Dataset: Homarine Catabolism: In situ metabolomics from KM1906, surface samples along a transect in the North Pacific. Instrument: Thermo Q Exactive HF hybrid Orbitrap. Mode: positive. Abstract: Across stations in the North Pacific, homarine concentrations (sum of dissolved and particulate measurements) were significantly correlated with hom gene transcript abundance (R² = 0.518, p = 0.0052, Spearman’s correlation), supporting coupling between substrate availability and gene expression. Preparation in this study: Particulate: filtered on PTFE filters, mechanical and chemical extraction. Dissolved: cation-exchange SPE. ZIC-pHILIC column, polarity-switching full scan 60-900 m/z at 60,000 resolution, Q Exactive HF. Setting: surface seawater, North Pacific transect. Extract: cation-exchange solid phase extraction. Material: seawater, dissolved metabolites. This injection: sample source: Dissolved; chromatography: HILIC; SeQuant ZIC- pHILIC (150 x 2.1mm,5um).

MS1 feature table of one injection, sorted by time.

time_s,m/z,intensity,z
270,140.071,2.9e4,-
271,278.212,1.6e4,-
271,123.056,1.5e4,-
271,259.170,1.5e4,-
272,84.058,4.0e4,-
272,366.373,1.8e4,-
272,142.004,1.6e4,-
272,183.030,1.5e4,-
273,150.085,2.8e4,-
273,113.079,1.5e4,-
276,189.997,1.6e4,-
276,278.203,1.6e4,-
276,232.155,1.5e4,-
277,198.149,1.7e4,-
277,234.206,1.6e4,-
278,402.885,1.5e4,-
278,120.056,1.5e4,-
279,187.999,2.8e4,-
279,246.134,2.2e4,-
279,189.149,1.7e4,-
279,239.149,1.4e4,-
280,302.306,1.9e4,-
280,141.091,1.6e4,-
280,153.077,1.5e4,-
280,300.885,1.4e4,-
281,193.002,2.8e4,-
281,196.091,2.4e4,-
281,256.059,2.1e4,-
281,130.109,2.0e4,-
281,497.970,1.6e4,-
281,86.055,1.5e4,-
281,105.070,1.5e4,-
282,156.991,2.0e4,-
282,158.097,1.8e4,-
282,482.406,1.7e4,-
282,124.112,1.5e4,-
283,216.095,1.9e4,-
283,134.118,1.9e4,-
284,359.054,1.5e4,-
285,105.045,4.2e4,-
286,227.584,1.9e4,-
287,183.186,2.3e4,-
288,146.081,3.5e4,-
288,258.280,1.5e4,-
288,141.984,1.5e4,-
288,185.173,1.5e4,-
288,133.064,1.5e4,-
289,316.285,1.8e4,-
290,163.050,4.1e4,-
290,84.058,3.6e4,-
290,101.080,1.6e4,-
291,275.176,1.6e4,-
291,78.956,1.5e4,-
292,136.062,6.8e4,-
292,106.066,1.9e4,-
292,216.067,1.8e4,-
292,140.959,1.6e4,-
293,289.249,2.3e4,-
293,262.238,1.7e4,-
294,149.014,1.9e4,-
294,278.212,1.5e4,-
295,273.976,2.5e4,-
295,179.064,1.5e4,-
297,278.903,3.4e4,-
298,243.207,2.1e4,-
298,208.935,1.9e4,-
298,278.203,1.7e4,-
298,482.406,1.6e4,-
298,186.953,2.3e4,-
298,185.154,1.5e4,-
298,105.070,1.5e4,-
299,126.128,1.5e4,-
300,162.985,1.6e4,-
302,226.211,1.9e4,-
302,126.092,1.7e4,-
302,183.030,1.6e4,-
302,113.071,1.6e4,-
303,428.276,2.0e4,-
303,240.232,1.8e4,-
303,209.013,1.7e4,-
304,196.957,5.2e4,-
304,273.254,1.8e4,-
304,163.108,1.8e4,-
304,153.091,1.8e4,-
304,242.223,1.7e4,-
304,158.097,1.6e4,-
304,181.015,1.6e4,-
304,140.082,1.5e4,-
305,194.959,5.6e4,-
305,521.359,3.7e4,-
305,357.099,2.7e4,-
305,128.144,1.6e4,-
305,124.112,1.5e4,-
305,579.007,1.5e4,-
306,489.010,1.7e4,-
308,552.872,2.2e4,-
308,100.040,2.2e4,-
308,460.270,1.7e4,-
308,115.087,1.6e4,-
308,288.253,1.6e4,-
308,198.113,1.5e4,-
309,450.185,1.9e4,-
309,228.123,1.6e4,-
310,399.109,3.1e4,-
310,129.139,1.7e4,-
311,234.134,1.6e4,-
311,144.077,1.5e4,-
311,244.118,1.4e4,-
312,233.971,1.5e4,-
312,134.118,1.5e4,-
312,239.096,2.4e4,-
312,293.896,1.5e4,-
312,482.406,1.5e4,-
312,452.396,1.5e4,-
313,262.172,2.1e4,-
313,432.128,1.7e4,-
313,226.108,1.5e4,-
314,385.976,2.7e4,-
314,125.096,1.6e4,-
314,149.129,1.6e4,-
314,181.163,1.6e4,-
315,493.328,2.4e4,-
315,371.327,2.1e4,-
315,133.064,1.8e4,-
315,280.165,1.5e4,-
316,140.011,2.1e4,-
316,167.107,1.8e4,-
317,570.844,2.4e4,-
317,432.238,2.2e4,-
317,143.107,1.9e4,-
318,197.097,2.4e4,-
318,489.010,1.9e4,-
318,282.279,1.9e4,-
318,208.919,1.7e4,-
318,134.096,1.6e4,-
319,120.056,5.7e4,-
319,336.326,5.7e4,-
319,107.061,5.2e4,-
319,96.056,5.1e4,-
319,85.052,4.2e4,-
319,123.056,3.4e4,-
319,137.057,3.2e4,-
319,409.051,2.3e4,-
319,343.154,1.9e4,-
319,200.201,1.8e4,-
319,108.045,1.8e4,-
319,122.072,1.5e4,-
320,420.332,4.2e4,-
320,69.045,3.9e4,-
320,256.166,3.7e4,-
320,340.349,3.3e4,-
320,113.046,3.0e4,-
320,84.081,2.5e4,-
320,251.985,2.0e4,-
320,485.866,1.9e4,-
321,492.324,6.6e4,-
321,256.264,6.5e4,-
321,304.249,3.0e4,-
321,463.884,2.8e4,-
321,337.329,2.7e4,-
321,125.082,2.4e4,-
321,213.094,2.3e4,-
321,183.161,2.2e4,-
321,184.038,2.0e4,-
321,128.144,1.8e4,-
321,91.051,1.8e4,-
321,82.066,1.6e4,-
321,450.185,1.5e4,-
322,355.369,4.5e4,-
322,227.585,3.2e4,-
322,157.170,2.2e4,-
322,350.327,2.1e4,-
322,438.379,1.9e4,-
322,284.295,1.6e4,-
323,290.269,5.9e4,-
323,141.508,3.4e4,-
323,225.030,3.1e4,-
323,378.906,3.0e4,-
323,219.048,2.8e4,-
323,117.066,2.4e4,-
323,602.083,2.0e4,-
323,199.049,2.0e4,-
323,198.149,2.0e4,-
323,425.267,2.0e4,-
323,126.075,1.9e4,-
323,165.139,1.8e4,-
323,210.059,5.0e4,-
323,456.884,2.9e4,-
323,475.298,2.6e4,-
323,264.160,2.5e4,-
323,136.076,2.0e4,-
323,280.166,1.7e4,-
323,415.211,1.6e4,-
323,123.549,1.6e4,-
324,141.162,4.3e4,-
325,216.021,6.2e4,-
325,82.053,5.2e4,-
325,216.095,3.3e4,-
325,77.039,3.2e4,-
325,148.112,3.2e4,-
325,126.066,2.2e4,-
326,154.119,6.8e4,-
326,300.998,6.6e4,-
326,143.081,6.4e4,-
326,132.066,4.0e4,-
326,262.172,3.0e4,-
326,178.986,2.8e4,-
326,140.985,2.6e4,-
326,198.186,2.3e4,-
327,123.941,3.8e4,-
327,427.108,3.5e4,-
327,356.280,2.8e4,-
327,262.144,2.7e4,-
327,225.135,2.5e4,-
327,110.060,2.4e4,-
327,189.149,2.3e4,-
327,91.124,2.1e4,-
328,246.243,2.6e4,-
328,104.107,2.1e4,-
329,384.359,4.5e4,-
329,84.058,3.6e4,-
329,138.066,3.5e4,-
329,136.051,2.8e4,-
329,450.184,2.6e4,-
329,494.029,2.2e4,-
330,680.481,3.2e4,-
330,357.099,3.1e4,-
330,114.105,2.6e4,-
330,113.071,2.3e4,-
330,170.118,2.2e4,-
330,297.041,2.1e4,-
331,312.041,6.0e4,-
331,105.045,4.5e4,-
331,366.373,2.8e4,-
331,409.052,2.4e4,-
331,493.328,2.3e4,-
331,193.134,2.1e4,-
331,382.130,1.8e4,-
331,125.083,1.8e4,-
332,358.202,5.6e4,-
332,314.147,2.8e4,-
332,128.071,2.4e4,-
332,218.212,2.3e4,-
332,166.080,1.9e4,-
332,117.103,1.6e4,-
333,312.230,4.3e4,-
333,127.050,4.2e4,-
333,166.050,2.6e4,-
333,358.234,1.9e4,-
334,404.033,4.2e4,-
334,110.072,4.0e4,-
334,123.117,2.3e4,-
334,199.054,1.8e4,-
335,354.051,5.8e4,-
335,424.264,5.4e4,-
335,93.041,6.5e4,-
335,202.180,3.1e4,-
337,277.922,6.4e4,-
337,226.160,6.0e4,-
337,286.213,4.0e4,-
337,227.585,3.7e4,-
337,191.111,3.7e4,-
337,112.087,3.2e4,-
337,148.112,3.0e4,-
337,225.135,2.8e4,-
337,313.176,2.5e4,-
337,88.096,1.9e4,-
337,369.135,5.9e4,-
337,106.053,4.1e4,-
337,244.264,3.0e4,-
338,200.133,6.4e4,-
338,140.641,5.9e4,-
338,141.508,5.3e4,-
338,436.343,4.4e4,-
338,60.058,3.4e4,-
338,123.480,1.6e4,-
339,319.055,6.6e4,-
339,137.108,2.3e4,-
340,342.107,4.5e4,-
340,96.077,4.2e4,-
340,151.091,4.1e4,-
340,324.217,3.3e4,-
340,332.186,3.3e4,-
340,78.035,2.9e4,-
340,432.238,2.5e4,-
341,304.249,2.9e4,-
342,141.508,5.9e4,-
342,243.055,3.5e4,-
342,169.122,3.3e4,-
342,536.166,3.2e4,-
342,97.051,2.9e4,-
342,117.111,2.8e4,-
342,199.054,2.2e4,-
343,125.091,5.9e4,-
343,399.109,4.8e4,-
343,388.212,3.2e4,-
343,97.992,2.6e4,-
343,79.042,1.6e4,-
344,182.109,5.1e4,-
344,133.084,4.3e4,-
344,193.134,2.9e4,-
344,141.983,2.5e4,-
344,101.060,2.4e4,-
344,132.122,1.8e4,-
345,318.028,4.0e4,-
345,140.143,3.0e4,-
345,248.164,2.8e4,-
345,156.991,2.1e4,-
345,117.103,2.0e4,-
346,141.162,5.6e4,-
346,234.185,4.4e4,-
346,131.163,4.0e4,-
346,225.066,3.8e4,-
346,227.582,3.8e4,-
346,340.349,2.8e4,-
346,136.100,2.3e4,-
346,239.128,1.9e4,-
346,126.055,1.7e4,-
347,141.508,4.0e4,-
347,140.985,3.3e4,-
347,398.375,3.0e4,-
347,136.103,2.2e4,-
348,119.061,6.1e4,-
348,343.296,5.6e4,-
348,102.067,4.8e4,-
348,382.878,3.2e4,-
348,113.079,2.7e4,-
348,167.107,2.6e4,-
348,107.086,2.6e4,-
348,151.097,2.4e4,-
348,533.281,2.3e4,-
348,84.081,2.0e4,-
348,125.096,1.6e4,-
348,195.123,4.4e4,-
348,180.096,4.3e4,-
348,128.131,4.1e4,-
348,208.170,2.0e4,-
348,211.200,1.6e4,-
348,188.948,1.6e4,-
349,88.096,2.1e4,-
349,63.064,1.7e4,-
350,708.512,4.0e4,-
350,262.144,2.5e4,-
350,316.285,2.1e4,-
351,198.128,2.9e4,-
351,126.092,1.9e4,-
351,117.139,1.9e4,-
352,228.232,3.5e4,-
353,356.280,2.1e4,-
353,186.088,1.5e4,-
354,195.027,6.5e4,-
354,140.107,3.0e4,-
354,273.254,2.0e4,-
354,158.081,1.4e4,-
355,183.149,2.6e4,-
355,339.088,2.3e4,-
355,128.144,2.0e4,-
355,482.406,2.0e4,-
355,118.089,1.9e4,-
355,127.075,1.7e4,-
356,121.072,3.0e4,-
356,137.107,1.9e4,-
356,85.051,1.5e4,-
357,160.133,1.9e4,-
357,399.395,1.5e4,-
358,216.095,3.1e4,-
358,212.165,1.9e4,-
358,89.060,1.8e4,-
358,259.169,1.8e4,-
358,208.181,1.7e4,-
359,536.166,2.6e4,-
359,438.379,2.2e4,-
359,170.154,2.0e4,-
360,208.128,4.2e4,-
360,709.516,2.0e4,-
360,105.034,1.9e4,-
360,104.037,2.3e4,-
360,166.975,1.9e4,-
360,304.249,1.5e4,-
360,114.067,1.5e4,-
361,126.055,2.3e4,-
361,278.212,1.8e4,-
361,132.121,1.7e4,-
361,210.029,1.6e4,-
361,100.040,1.5e4,-
361,302.306,1.5e4,-
362,78.956,1.7e4,-
362,263.042,1.5e4,-
362,213.114,1.4e4,-
363,183.169,2.0e4,-
363,334.310,1.9e4,-
363,115.076,1.5e4,-
364,315.301,4.5e4,-
364,218.212,2.1e4,-
364,469.939,1.7e4,-
364,188.027,1.5e4,-
365,216.095,2.2e4,-
365,189.149,1.8e4,-
366,140.126,5.3e4,-
366,394.353,1.9e4,-
